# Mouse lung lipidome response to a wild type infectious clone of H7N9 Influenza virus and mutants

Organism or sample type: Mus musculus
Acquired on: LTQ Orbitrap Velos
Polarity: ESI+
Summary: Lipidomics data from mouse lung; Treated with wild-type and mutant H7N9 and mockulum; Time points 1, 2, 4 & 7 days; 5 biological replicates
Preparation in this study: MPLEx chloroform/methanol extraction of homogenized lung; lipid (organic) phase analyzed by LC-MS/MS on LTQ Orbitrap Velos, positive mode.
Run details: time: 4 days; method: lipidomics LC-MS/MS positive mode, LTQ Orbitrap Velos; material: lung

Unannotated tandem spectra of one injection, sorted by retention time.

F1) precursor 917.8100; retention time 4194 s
490.539 ... 11; 551.688 ... 12; 575.585 ... 12; 577.533 ... 10; 578.688 ... 26; 585.745 ... 11; 590.455 ... 15; 601.710 ... 18; 602.660 ... 31; 603.583 ... 15; 604.635 ... 18; 617.547 ... 40; 618.768 ... 40; 620.519 ... 37; 634.721 ... 17; 635.662 ... 19; 637.581 ... 21; 645.693 ... 9; 649.643 ... 9; 660.611 ... 13; 857.735 ... 16; 858.851 ... 18; 859.827 ... 13; 876.033 ... 9; 881.974 ... 20; 882.918 ... 18; 899.964 ... 50; 900.918 ... 100

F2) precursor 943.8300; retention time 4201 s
348.333 ... 15; 522.454 ... 12; 575.719 ... 18; 576.661 ... 21; 577.570 ... 19; 578.573 ... 28; 599.843 ... 16; 601.472 ... 12; 602.665 ... 41; 603.664 ... 12; 604.571 ... 26; 615.660 ... 30; 616.635 ... 48; 618.639 ... 13; 637.756 ... 15; 645.594 ... 14; 646.726 ... 13; 661.527 ... 21; 663.692 ... 12; 687.675 ... 44; 811.812 ... 15; 830.831 ... 14; 855.582 ... 14; 883.914 ... 12; 884.909 ... 50; 898.969 ... 57; 925.895 ... 100; 926.867 ... 81

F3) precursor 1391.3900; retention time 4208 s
981.211 ... 33; 1107.264 ... 37; 1146.613 ... 18; 1162.161 ... 48; 1319.917 ... 31; 1373.429 ... 100

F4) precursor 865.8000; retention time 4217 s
261.203 ... 21; 289.248 ... 42; 509.547 ... 32; 525.536 ... 56; 527.551 ... 100; 535.551 ... 30; 543.539 ... 25; 545.610 ... 47; 553.568 ... 82; 564.603 ... 36; 565.608 ... 78; 566.592 ... 52; 571.577 ... 52; 577.622 ... 20; 578.596 ... 31; 579.581 ... 39; 580.632 ... 31; 581.545 ... 15; 583.610 ... 30; 590.615 ... 21; 591.608 ... 46; 592.619 ... 37; 601.626 ... 14; 605.587 ... 18; 606.665 ... 19; 609.567 ... 25; 847.857 ... 40; 848.850 ... 33

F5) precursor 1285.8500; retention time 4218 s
388.345 ... 11; 707.801 ... 7; 755.752 ... 9; 1001.010 ... 6; 1028.992 ... 5; 1082.291 ... 13; 1134.114 ... 13; 1172.099 ... 10; 1182.542 ... 9; 1212.373 ... 14; 1225.318 ... 17; 1226.375 ... 8; 1228.387 ... 15; 1240.403 ... 12; 1256.280 ... 6; 1267.628 ... 100; 1268.463 ... 55

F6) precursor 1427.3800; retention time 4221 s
327.066 ... 30; 341.149 ... 32; 341.957 ... 11; 343.101 ... 24; 343.926 ... 24; 355.149 ... 100; 356.129 ... 25; 357.048 ... 18; 370.123 ... 14; 429.054 ... 39; 430.090 ... 43; 432.030 ... 39; 503.064 ... 5; 504.211 ... 88; 506.127 ... 30; 576.964 ... 13; 798.723 ... 15; 1128.261 ... 23; 1166.138 ... 14; 1219.303 ... 28; 1390.929 ... 19; 1409.542 ... 11

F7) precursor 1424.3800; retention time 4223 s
324.769 ... 5; 327.163 ... 4; 341.148 ... 46; 355.220 ... 65; 429.100 ... 100; 503.173 ... 35; 849.465 ... 11; 1193.383 ... 7; 1378.470 ... 5; 1391.446 ... 21; 1406.776 ... 6

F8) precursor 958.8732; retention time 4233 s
364.395 ... 1; 577.538 ... 3; 617.675 ... 1; 625.593 ... 5; 626.640 ... 5; 627.630 ... 2; 628.569 ... 2; 643.678 ... 1; 649.699 ... 1; 650.632 ... 1; 651.641 ... 1; 652.637 ... 1; 653.672 ... 1; 654.712 ... 2; 673.587 ... 4; 674.546 ... 8; 675.674 ... 9; 676.646 ... 15; 677.676 ... 3; 678.724 ... 4; 701.650 ... 2; 702.760 ... 4; 899.005 ... 1; 923.992 ... 1; 940.405 ... 1; 941.037 ... 2; 942.005 ... 3; 958.864 ... 100

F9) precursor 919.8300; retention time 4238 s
273.277 ... 4; 397.374 ... 5; 478.531 ... 5; 577.723 ... 13; 578.619 ... 21; 591.714 ... 10; 592.517 ... 20; 594.575 ... 6; 603.592 ... 16; 604.573 ... 33; 617.566 ... 14; 618.685 ... 20; 619.613 ... 63; 620.599 ... 100; 621.703 ... 5; 623.639 ... 12; 636.527 ... 4; 637.682 ... 15; 639.556 ... 9; 641.637 ... 6; 663.703 ... 14; 698.614 ... 5; 874.982 ... 15; 875.836 ... 9; 883.837 ... 6; 884.813 ... 31; 901.871 ... 27; 902.797 ... 20

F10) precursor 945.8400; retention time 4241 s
576.602 ... 19; 577.633 ... 54; 578.524 ... 77; 579.672 ... 38; 603.637 ... 43; 604.675 ... 88; 605.743 ... 16; 616.615 ... 20; 617.638 ... 41; 618.617 ... 39; 627.429 ... 14; 630.736 ... 25; 645.700 ... 19; 646.762 ... 20; 649.695 ... 21; 662.786 ... 29; 663.615 ... 100; 665.384 ... 24; 689.073 ... 29; 689.760 ... 82; 707.617 ... 15; 857.447 ... 17; 883.102 ... 27; 886.983 ... 17; 901.013 ... 32; 904.130 ... 50; 928.060 ... 62; 928.941 ... 28

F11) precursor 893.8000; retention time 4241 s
342.277 ... 2; 468.399 ... 2; 477.491 ... 2; 494.471 ... 2; 510.762 ... 1; 551.769 ... 4; 552.696 ... 2; 554.591 ... 2; 574.653 ... 2; 575.539 ... 2; 576.695 ... 6; 577.609 ... 25; 578.559 ... 52; 591.397 ... 5; 592.704 ... 8; 593.604 ... 31; 594.540 ... 56; 595.367 ... 1; 601.667 ... 10; 602.656 ... 10; 606.721 ... 3; 611.560 ... 2; 619.712 ... 44; 620.564 ... 100; 621.571 ... 2; 858.860 ... 24; 876.112 ... 7; 876.811 ... 40

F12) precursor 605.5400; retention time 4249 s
135.077 ... 12; 136.069 ... 4; 137.112 ... 5; 149.102 ... 8; 150.111 ... 4; 151.141 ... 5; 163.139 ... 6; 165.142 ... 5; 177.161 ... 3; 247.244 ... 26; 248.258 ... 17; 249.236 ... 4; 263.269 ... 5; 264.288 ... 5; 265.268 ... 100; 266.249 ... 74; 267.245 ... 19; 319.273 ... 6; 320.269 ... 9; 321.271 ... 18; 322.277 ... 16; 323.304 ... 5; 339.318 ... 15; 340.309 ... 18; 341.305 ... 10; 530.581 ... 22; 531.558 ... 9; 548.588 ... 6

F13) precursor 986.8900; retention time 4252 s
436.398 ... 15; 581.950 ... 7; 603.698 ... 12; 604.720 ... 16; 605.720 ... 10; 606.559 ... 13; 607.683 ... 7; 639.620 ... 8; 643.539 ... 16; 688.708 ... 12; 700.896 ... 9; 701.677 ... 7; 702.801 ... 29; 703.681 ... 9; 704.696 ... 23; 705.801 ... 7; 711.704 ... 8; 734.685 ... 7; 748.788 ... 13; 883.308 ... 9; 899.097 ... 8; 902.618 ... 7; 923.894 ... 13; 927.058 ... 20; 942.007 ... 28; 944.966 ... 9; 968.964 ... 100; 970.056 ... 27

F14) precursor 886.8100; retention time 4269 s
341.276 ... 9; 527.598 ... 12; 528.616 ... 12; 530.594 ... 6; 537.619 ... 18; 538.650 ... 7; 539.539 ... 9; 545.505 ... 13; 546.593 ... 9; 563.608 ... 8; 564.639 ... 26; 565.632 ... 31; 579.661 ... 6; 585.584 ... 6; 587.593 ... 10; 589.587 ... 6; 601.599 ... 100; 602.603 ... 100; 603.612 ... 44; 604.601 ... 51; 605.665 ... 7; 606.696 ... 7; 613.732 ... 7; 629.590 ... 13; 630.616 ... 21; 867.883 ... 19; 868.868 ... 74; 869.867 ... 89

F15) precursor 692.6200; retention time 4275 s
184.100 ... 1; 260.317 ... 1; 283.160 ... 1; 305.320 ... 2; 369.350 ... 38; 370.332 ... 100; 371.351 ... 60; 385.363 ... 1; 426.224 ... 2; 535.455 ... 1; 546.537 ... 1; 547.691 ... 2; 551.447 ... 2; 563.631 ... 1; 577.643 ... 1; 590.778 ... 2; 617.406 ... 2; 628.944 ... 3; 632.818 ... 1; 634.356 ... 4; 638.583 ... 2; 639.651 ... 4; 647.622 ... 3; 656.689 ... 2; 657.898 ... 3; 674.151 ... 3; 674.827 ... 16; 675.636 ... 48

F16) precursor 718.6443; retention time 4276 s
151.146 ... 3; 184.026 ... 100; 237.259 ... 4; 369.439 ... 30; 370.215 ... 4; 377.913 ... 4; 402.284 ... 3; 446.285 ... 4; 530.483 ... 5; 548.640 ... 4; 551.347 ... 4; 575.694 ... 4; 577.646 ... 43; 588.466 ... 7; 590.753 ... 4; 601.417 ... 7; 619.633 ... 4; 620.527 ... 4; 637.524 ... 6; 644.738 ... 6; 655.310 ... 7; 661.104 ... 4; 661.870 ... 4; 682.837 ... 5; 683.674 ... 8; 686.708 ... 4; 700.621 ... 95; 701.711 ... 12

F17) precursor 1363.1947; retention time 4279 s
748.695 ... 17; 763.225 ... 59; 770.284 ... 64; 790.832 ... 28; 878.516 ... 25; 1006.961 ... 64; 1091.183 ... 25; 1253.307 ... 27; 1291.456 ... 12; 1305.935 ... 49; 1329.746 ... 52; 1347.280 ... 100

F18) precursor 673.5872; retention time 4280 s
287.235 ... 24; 301.250 ... 33; 305.198 ... 26; 313.304 ... 23; 343.214 ... 25; 345.261 ... 23; 357.277 ... 33; 369.343 ... 48; 371.282 ... 40; 385.311 ... 91; 397.323 ... 58; 411.337 ... 58; 425.346 ... 40; 439.352 ... 43; 451.393 ... 50; 453.423 ... 37; 465.352 ... 100; 479.426 ... 45; 491.496 ... 31; 493.442 ... 45; 505.448 ... 43; 507.441 ... 32; 519.434 ... 28; 533.458 ... 26; 545.527 ... 41; 547.497 ... 36; 561.455 ... 58; 655.651 ... 60

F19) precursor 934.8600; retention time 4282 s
311.313 ... 2; 578.620 ... 2; 591.674 ... 3; 601.665 ... 3; 603.643 ... 3; 604.547 ... 6; 605.583 ... 17; 606.647 ... 21; 607.523 ... 9; 608.603 ... 2; 617.506 ... 3; 619.617 ... 15; 621.557 ... 2; 629.647 ... 3; 630.635 ... 7; 632.710 ... 8; 633.608 ... 23; 634.611 ... 25; 635.627 ... 24; 649.537 ... 8; 650.660 ... 18; 651.538 ... 2; 652.620 ... 3; 678.771 ... 3; 899.908 ... 4; 916.975 ... 7; 917.859 ... 26; 934.849 ... 100

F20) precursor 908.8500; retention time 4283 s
578.651 ... 4; 579.701 ... 7; 580.639 ... 9; 581.574 ... 3; 593.644 ... 1; 599.755 ... 2; 603.780 ... 3; 604.577 ... 12; 605.617 ... 44; 606.598 ... 69; 607.592 ... 100; 608.602 ... 79; 609.592 ... 54; 623.692 ... 3; 624.614 ... 1; 625.576 ... 19; 626.694 ... 1; 627.576 ... 23; 632.714 ... 1; 633.645 ... 5; 634.640 ... 7; 635.657 ... 8; 651.666 ... 1; 653.661 ... 2; 874.028 ... 2; 889.993 ... 1; 890.976 ... 4; 891.898 ... 30

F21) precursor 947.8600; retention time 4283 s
577.466 ... 15; 579.761 ... 15; 580.704 ... 31; 601.561 ... 15; 602.553 ... 14; 603.464 ... 21; 604.778 ... 36; 606.724 ... 34; 612.481 ... 15; 617.665 ... 19; 618.454 ... 17; 619.640 ... 28; 620.684 ... 82; 631.745 ... 16; 632.722 ... 25; 641.785 ... 16; 647.930 ... 42; 648.795 ... 59; 649.620 ... 30; 665.682 ... 38; 691.633 ... 15; 787.660 ... 16; 885.028 ... 24; 902.906 ... 48; 912.023 ... 25; 912.853 ... 17; 929.944 ... 100; 930.897 ... 64

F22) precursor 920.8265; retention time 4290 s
307.283 ... 7; 309.287 ... 14; 345.827 ... 15; 387.440 ... 8; 505.848 ... 7; 526.420 ... 7; 563.701 ... 7; 575.461 ... 8; 577.683 ... 18; 589.729 ... 13; 592.948 ... 10; 593.558 ... 10; 594.687 ... 11; 601.670 ... 10; 605.725 ... 7; 606.657 ... 36; 619.673 ... 14; 620.641 ... 100; 621.572 ... 42; 622.696 ... 16; 630.644 ... 13; 639.719 ... 10; 641.845 ... 18; 767.802 ... 9; 866.214 ... 16; 887.003 ... 15; 903.857 ... 66; 904.935 ... 52

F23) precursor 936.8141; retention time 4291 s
509.437 ... 8; 593.627 ... 20; 603.598 ... 21; 604.710 ... 8; 605.685 ... 7; 607.537 ... 10; 617.522 ... 42; 619.628 ... 8; 621.540 ... 100; 623.425 ... 5; 625.608 ... 32; 626.640 ... 65; 628.612 ... 6; 632.664 ... 12; 634.625 ... 6; 635.558 ... 90; 637.650 ... 6; 651.678 ... 7; 652.679 ... 27; 653.641 ... 52; 654.598 ... 91; 655.631 ... 5; 656.671 ... 8; 663.598 ... 9; 883.878 ... 15; 901.878 ... 19; 918.799 ... 10; 919.852 ... 43

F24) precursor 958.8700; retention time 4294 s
575.680 ... 2; 576.715 ... 2; 577.696 ... 2; 578.613 ... 2; 601.594 ... 4; 602.591 ... 11; 603.623 ... 14; 604.608 ... 6; 605.630 ... 7; 606.643 ... 2; 629.703 ... 5; 630.607 ... 14; 631.619 ... 20; 632.662 ... 5; 633.613 ... 5; 656.839 ... 3; 657.679 ... 10; 658.702 ... 27; 659.657 ... 40; 660.699 ... 17; 661.685 ... 15; 684.701 ... 3; 685.686 ... 7; 687.697 ... 2; 923.914 ... 11; 941.266 ... 7; 941.958 ... 100; 943.019 ... 3

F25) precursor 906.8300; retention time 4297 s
577.583 ... 2; 578.630 ... 4; 579.693 ... 4; 603.620 ... 19; 604.669 ... 62; 605.648 ... 89; 606.639 ... 87; 607.631 ... 100; 608.652 ... 9; 609.704 ... 7; 631.678 ... 1; 632.674 ... 4; 633.634 ... 5; 871.951 ... 1; 888.912 ... 2; 889.940 ... 24

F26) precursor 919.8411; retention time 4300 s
576.668 ... 1; 577.740 ... 3; 578.662 ... 4; 591.652 ... 8; 592.569 ... 7; 603.590 ... 28; 604.619 ... 48; 605.590 ... 8; 606.641 ... 12; 617.727 ... 8; 618.657 ... 16; 619.636 ... 49; 620.643 ... 100; 621.551 ... 5; 622.729 ... 2; 631.704 ... 5; 632.665 ... 7; 634.860 ... 1; 645.706 ... 3; 646.629 ... 6; 885.018 ... 2; 902.128 ... 3; 902.928 ... 33

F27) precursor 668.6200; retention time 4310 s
169.187 ... 1; 193.201 ... 2; 233.206 ... 1; 311.357 ... 4; 312.343 ... 3; 315.262 ... 1; 369.390 ... 38; 370.356 ... 100; 371.374 ... 72; 372.194 ... 2; 480.383 ... 1; 551.371 ... 2; 552.479 ... 1; 556.474 ... 2; 569.667 ... 1; 571.461 ... 1; 587.534 ... 3; 605.563 ... 5; 608.009 ... 1; 623.621 ... 2; 624.464 ... 1; 632.629 ... 1; 633.697 ... 2; 650.673 ... 12; 651.711 ... 10

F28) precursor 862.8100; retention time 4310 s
268.336 ... 4; 535.555 ... 2; 561.600 ... 3; 562.594 ... 2; 563.670 ... 100; 564.505 ... 4; 565.675 ... 9; 575.657 ... 8; 576.743 ... 5; 577.648 ... 36; 578.708 ... 5; 579.639 ... 3; 580.633 ... 3; 589.714 ... 77; 590.438 ... 5; 591.659 ... 11; 603.690 ... 9; 604.599 ... 8; 605.606 ... 13; 606.655 ... 5; 781.079 ... 2; 803.301 ... 3; 804.820 ... 5; 817.980 ... 2; 827.824 ... 5; 844.338 ... 4; 844.983 ... 13; 845.850 ... 70

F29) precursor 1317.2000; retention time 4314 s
551.433 ... 21; 583.328 ... 17; 587.685 ... 18; 635.782 ... 22; 872.029 ... 25; 939.010 ... 25; 955.170 ... 16; 959.291 ... 28; 1004.160 ... 19; 1031.883 ... 26; 1131.260 ... 18; 1132.952 ... 21; 1136.380 ... 31; 1156.967 ... 14; 1163.668 ... 18; 1170.166 ... 13; 1200.422 ... 21; 1223.374 ... 13; 1230.609 ... 22; 1252.930 ... 15; 1257.647 ... 31; 1259.463 ... 32; 1263.194 ... 32; 1281.278 ... 28; 1285.420 ... 37; 1290.400 ... 18; 1298.478 ... 62; 1299.489 ... 100

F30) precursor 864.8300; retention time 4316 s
536.996 ... 4; 537.681 ... 45; 538.318 ... 2; 551.701 ... 15; 563.596 ... 100; 564.584 ... 41; 565.607 ... 62; 566.730 ... 2; 577.652 ... 36; 578.642 ... 6; 579.646 ... 11; 581.912 ... 3; 589.974 ... 5; 590.725 ... 14; 591.635 ... 60; 592.765 ... 3; 593.601 ... 3; 605.740 ... 7; 619.631 ... 2; 641.731 ... 3; 801.875 ... 4; 804.144 ... 2; 804.814 ... 2; 805.813 ... 4; 819.994 ... 5; 846.904 ... 12; 847.885 ... 57; 848.744 ... 5

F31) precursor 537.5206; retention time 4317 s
113.149 ... 5; 123.073 ... 6; 137.018 ... 5; 141.133 ... 13; 151.146 ... 4; 155.143 ... 12; 165.121 ... 3; 169.161 ... 10; 179.202 ... 2; 183.142 ... 7; 225.188 ... 25; 239.266 ... 11; 263.252 ... 17; 281.258 ... 61; 282.099 ... 10; 297.310 ... 17; 297.978 ... 2; 407.302 ... 2; 477.362 ... 3; 479.421 ... 4; 481.367 ... 2; 491.490 ... 2; 501.500 ... 3; 502.873 ... 2; 504.103 ... 39; 505.185 ... 3; 519.940 ... 100; 520.968 ... 6

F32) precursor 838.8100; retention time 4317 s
184.088 ... 5; 497.440 ... 4; 537.581 ... 52; 538.636 ... 46; 539.605 ... 40; 551.556 ... 25; 552.580 ... 4; 553.611 ... 4; 563.635 ... 22; 564.612 ... 73; 565.585 ... 99; 566.424 ... 7; 577.654 ... 6; 578.691 ... 11; 579.680 ... 15; 593.639 ... 5; 653.570 ... 55; 697.800 ... 5; 761.638 ... 8; 778.785 ... 18; 779.692 ... 71; 780.677 ... 20; 791.674 ... 12; 793.134 ... 3; 803.748 ... 4; 819.937 ... 6; 820.844 ... 22; 821.834 ... 100

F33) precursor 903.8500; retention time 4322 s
576.651 ... 2; 578.677 ... 2; 601.669 ... 7; 602.609 ... 18; 603.625 ... 52; 604.585 ... 100; 605.607 ... 7; 606.619 ... 11; 621.623 ... 1; 629.699 ... 2; 630.687 ... 4; 869.029 ... 3; 885.864 ... 2; 886.855 ... 29

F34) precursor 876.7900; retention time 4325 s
575.598 ... 10; 576.893 ... 4; 577.603 ... 100; 578.529 ... 4; 579.594 ... 8; 602.852 ... 3; 603.613 ... 62; 604.440 ... 3; 605.603 ... 5; 858.910 ... 1; 859.886 ... 15

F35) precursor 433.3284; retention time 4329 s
83.069 ... 1; 85.112 ... 29; 99.092 ... 18; 127.024 ... 51; 141.030 ... 54; 148.972 ... 17; 167.052 ... 2; 209.034 ... 1; 210.979 ... 3; 275.048 ... 100; 289.063 ... 94; 293.134 ... 28; 295.245 ... 1; 307.132 ... 23; 318.970 ... 3; 320.912 ... 25; 321.942 ... 3; 322.878 ... 20; 345.134 ... 3; 373.335 ... 1; 375.359 ... 2; 387.447 ... 2; 388.227 ... 2; 397.363 ... 1; 414.440 ... 2; 415.431 ... 14; 416.309 ... 5; 433.326 ... 5

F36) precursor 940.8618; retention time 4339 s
495.525 ... 5; 598.668 ... 5; 599.548 ... 6; 601.685 ... 13; 603.829 ... 7; 607.636 ... 9; 614.061 ... 5; 627.755 ... 16; 628.643 ... 20; 629.610 ... 15; 630.636 ... 13; 635.720 ... 7; 641.590 ... 14; 654.750 ... 11; 655.714 ... 28; 656.667 ... 60; 657.633 ... 26; 658.675 ... 33; 683.656 ... 10; 684.504 ... 12; 853.187 ... 5; 880.769 ... 17; 884.190 ... 6; 897.362 ... 5; 905.089 ... 12; 922.194 ... 13; 922.990 ... 100; 924.024 ... 85

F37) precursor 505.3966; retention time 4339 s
137.131 ... 4; 195.129 ... 3; 225.211 ... 3; 237.197 ... 3; 253.039 ... 4; 281.201 ... 8; 282.121 ... 6; 283.069 ... 6; 333.157 ... 5; 349.130 ... 3; 379.418 ... 4; 393.339 ... 4; 411.463 ... 5; 417.309 ... 6; 429.366 ... 5; 442.383 ... 4; 445.439 ... 15; 446.365 ... 5; 447.324 ... 15; 448.468 ... 5; 459.482 ... 6; 460.363 ... 11; 461.488 ... 4; 463.568 ... 4; 469.429 ... 8; 487.337 ... 100; 488.448 ... 18; 489.223 ... 3

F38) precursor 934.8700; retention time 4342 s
575.553 ... 4; 576.539 ... 8; 577.551 ... 12; 578.529 ... 7; 579.568 ... 5; 603.588 ... 9; 604.568 ... 42; 605.565 ... 53; 606.574 ... 48; 607.582 ... 43; 608.593 ... 5; 609.564 ... 4; 631.610 ... 17; 632.617 ... 63; 633.633 ... 88; 634.639 ... 80; 635.632 ... 100; 636.607 ... 18; 637.626 ... 23; 659.721 ... 4; 660.634 ... 14; 661.670 ... 24; 662.695 ... 3; 663.767 ... 5; 689.671 ... 1; 899.829 ... 4; 917.021 ... 4; 917.878 ... 50

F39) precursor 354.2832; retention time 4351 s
103.085 ... 100; 119.091 ... 1; 175.115 ... 72; 335.233 ... 1; 337.282 ... 31

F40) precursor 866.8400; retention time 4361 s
184.137 ... 15; 262.274 ... 10; 537.583 ... 20; 551.669 ... 17; 554.508 ... 8; 564.655 ... 9; 565.638 ... 100; 566.672 ... 14; 567.711 ... 13; 575.665 ... 7; 578.693 ... 12; 579.672 ... 23; 584.580 ... 15; 592.779 ... 26; 593.716 ... 98; 607.682 ... 17; 610.659 ... 42; 612.789 ... 19; 621.601 ... 10; 681.816 ... 11; 683.746 ... 10; 806.864 ... 17; 807.744 ... 100; 808.728 ... 16; 821.680 ... 9; 830.764 ... 9; 848.819 ... 57; 849.826 ... 56

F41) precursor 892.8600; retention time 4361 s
537.521 ... 4; 563.609 ... 39; 564.646 ... 4; 565.651 ... 45; 577.571 ... 30; 579.659 ... 12; 590.692 ... 6; 591.637 ... 100; 592.657 ... 23; 593.599 ... 46; 594.559 ... 7; 595.660 ... 8; 604.633 ... 6; 605.629 ... 23; 607.623 ... 5; 610.704 ... 10; 618.661 ... 6; 619.650 ... 46; 621.754 ... 5; 633.754 ... 4; 707.830 ... 4; 832.864 ... 5; 833.723 ... 10; 834.740 ... 5; 847.970 ... 4; 857.828 ... 6; 874.940 ... 22; 875.969 ... 32

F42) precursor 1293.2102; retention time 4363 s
446.460 ... 10; 573.582 ... 9; 707.644 ... 11; 841.761 ... 8; 942.340 ... 8; 1020.070 ... 11; 1040.122 ... 34; 1041.776 ... 48; 1042.905 ... 20; 1062.981 ... 12; 1082.986 ... 9; 1098.988 ... 15; 1110.905 ... 9; 1111.953 ... 12; 1154.081 ... 25; 1164.394 ... 18; 1192.606 ... 10; 1206.301 ... 13; 1207.305 ... 17; 1210.139 ... 10; 1218.258 ... 9; 1231.549 ... 26; 1239.324 ... 15; 1258.609 ... 24; 1260.714 ... 7; 1262.337 ... 15; 1275.368 ... 10; 1276.445 ... 100

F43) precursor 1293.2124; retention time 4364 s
430.361 ... 7; 571.687 ... 6; 614.784 ... 12; 661.330 ... 7; 741.775 ... 6; 756.437 ... 8; 803.658 ... 10; 834.882 ... 6; 862.104 ... 6; 1039.067 ... 17; 1040.328 ... 13; 1043.126 ... 8; 1045.060 ... 7; 1055.885 ... 6; 1079.633 ... 11; 1081.936 ... 15; 1111.799 ... 9; 1161.945 ... 6; 1163.320 ... 21; 1220.995 ... 11; 1231.295 ... 6; 1232.689 ... 12; 1233.466 ... 19; 1247.641 ... 23; 1248.902 ... 7; 1274.805 ... 24; 1275.631 ... 100; 1276.482 ... 8

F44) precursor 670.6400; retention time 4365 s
270.289 ... 7; 311.375 ... 6; 343.259 ... 8; 371.375 ... 29; 397.360 ... 8; 414.358 ... 7; 442.461 ... 7; 516.370 ... 6; 523.679 ... 7; 551.599 ... 9; 555.420 ... 8; 571.362 ... 8; 572.599 ... 7; 573.542 ... 9; 576.620 ... 7; 589.642 ... 8; 594.670 ... 7; 596.674 ... 10; 607.593 ... 9; 610.551 ... 16; 611.514 ... 10; 612.420 ... 22; 625.783 ... 7; 634.686 ... 8; 635.630 ... 9; 652.572 ... 100; 653.691 ... 39; 654.561 ... 11

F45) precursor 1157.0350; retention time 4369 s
573.687 ... 6; 575.542 ... 26; 576.727 ... 5; 577.581 ... 41; 578.572 ... 3; 579.584 ... 4; 599.642 ... 4; 601.553 ... 56; 603.544 ... 88; 604.184 ... 4; 605.600 ... 12; 629.746 ... 4; 839.873 ... 2; 855.811 ... 34; 857.840 ... 100; 859.825 ... 16; 865.932 ... 3; 883.849 ... 94; 884.831 ... 3; 885.896 ... 11; 989.967 ... 3; 1094.256 ... 3; 1112.276 ... 4; 1121.212 ... 4; 1122.010 ... 4; 1138.266 ... 5; 1139.217 ... 13; 1140.141 ... 18

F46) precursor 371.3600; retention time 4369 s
95.085 ... 4; 96.089 ... 2; 109.101 ... 4; 110.104 ... 3; 116.967 ... 78; 118.983 ... 4; 134.978 ... 3; 135.116 ... 3; 136.119 ... 2; 147.116 ... 5; 148.119 ... 4; 149.131 ... 2; 150.135 ... 3; 159.014 ... 2; 161.132 ... 2; 162.135 ... 3; 164.150 ... 2; 176.151 ... 2; 184.855 ... 4; 192.896 ... 3; 195.035 ... 100; 202.167 ... 2; 216.182 ... 2; 244.213 ... 2; 260.244 ... 3; 268.948 ... 7; 310.996 ... 2; 371.357 ... 25

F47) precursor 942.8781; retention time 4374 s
420.428 ... 5; 601.874 ... 10; 614.796 ... 7; 629.674 ... 8; 630.610 ... 9; 643.397 ... 8; 657.764 ... 12; 658.769 ... 8; 660.841 ... 5; 670.142 ... 5; 671.716 ... 5; 685.756 ... 8; 688.745 ... 6; 700.760 ... 5; 714.915 ... 5; 749.822 ... 5; 753.724 ... 7; 799.036 ... 6; 870.350 ... 6; 882.854 ... 16; 883.816 ... 17; 899.087 ... 5; 907.014 ... 5; 908.166 ... 5; 911.033 ... 8; 915.101 ... 5; 924.984 ... 100; 926.068 ... 31

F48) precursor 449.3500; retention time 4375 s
85.057 ... 24; 86.109 ... 11; 99.058 ... 19; 100.068 ... 13; 141.073 ... 72; 142.066 ... 56; 143.071 ... 13; 148.986 ... 4; 150.054 ... 5; 151.065 ... 3; 167.074 ... 3; 289.144 ... 36; 290.147 ... 91; 291.142 ... 100; 307.211 ... 6; 308.166 ... 26; 309.160 ... 37; 361.283 ... 3; 386.229 ... 4; 389.330 ... 9; 391.307 ... 9; 403.381 ... 4; 407.205 ... 3; 413.326 ... 4; 430.390 ... 7; 431.356 ... 70; 432.273 ... 10; 433.187 ... 7

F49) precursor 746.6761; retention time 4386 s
95.086 ... 2; 97.100 ... 1; 100.111 ... 4; 111.116 ... 1; 124.998 ... 2; 131.070 ... 2; 132.926 ... 1; 169.849 ... 1; 184.072 ... 100; 376.065 ... 1; 384.790 ... 2; 432.196 ... 1; 496.512 ... 1; 563.025 ... 1

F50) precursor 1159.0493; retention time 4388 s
311.241 ... 3; 492.492 ... 2; 575.676 ... 16; 577.626 ... 50; 579.693 ... 9; 601.606 ... 10; 603.526 ... 100; 604.514 ... 5; 605.571 ... 39; 606.463 ... 2; 631.591 ... 5; 857.788 ... 41; 858.653 ... 3; 859.851 ... 85; 862.010 ... 3; 874.894 ... 2; 885.781 ... 67; 886.571 ... 4; 906.844 ... 4; 1096.327 ... 3; 1099.012 ... 3; 1106.103 ... 2; 1113.348 ... 2; 1115.408 ... 2; 1122.929 ... 2; 1140.371 ... 8; 1141.178 ... 14; 1142.222 ... 12

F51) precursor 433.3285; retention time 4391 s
85.122 ... 27; 99.059 ... 14; 127.020 ... 53; 127.882 ... 1; 141.057 ... 59; 148.949 ... 17; 167.018 ... 2; 208.958 ... 4; 210.883 ... 2; 275.057 ... 100; 287.796 ... 3; 289.038 ... 82; 289.686 ... 3; 293.195 ... 30; 307.255 ... 22; 318.976 ... 4; 320.901 ... 29; 321.909 ... 1; 322.897 ... 17; 324.016 ... 2; 370.296 ... 1; 373.238 ... 2; 375.314 ... 2; 387.362 ... 2; 388.321 ... 2; 414.389 ... 2; 415.286 ... 14; 416.334 ... 6
